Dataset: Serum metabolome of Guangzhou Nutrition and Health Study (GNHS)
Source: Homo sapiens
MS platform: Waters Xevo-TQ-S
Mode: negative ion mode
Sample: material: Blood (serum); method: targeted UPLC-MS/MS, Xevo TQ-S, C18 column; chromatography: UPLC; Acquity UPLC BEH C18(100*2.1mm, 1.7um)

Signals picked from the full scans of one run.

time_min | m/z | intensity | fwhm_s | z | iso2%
7.25 | 443.100 | 2.7e4 | 2 | - | -
7.26 | 596.100 | 4.8e4 | 3 | - | -
7.57 | 596.100 | 5.9e6 | 3 | - | -
7.57 | 600.100 | 1.7e6 | 3 | - | -
7.75 | 600.100 | 6.4e3 | 1 | - | -
7.77 | 455.100 | 7.2e1 | 2 | - | -
7.81 | 596.100 | 9.0e1 | 2 | - | -
7.84 | 596.100 | 9.9e3 | 1 | - | -
7.90 | 596.100 | 1.0e4 | 2 | - | -
7.97 | 596.100 | 3.7e3 | 2 | - | -
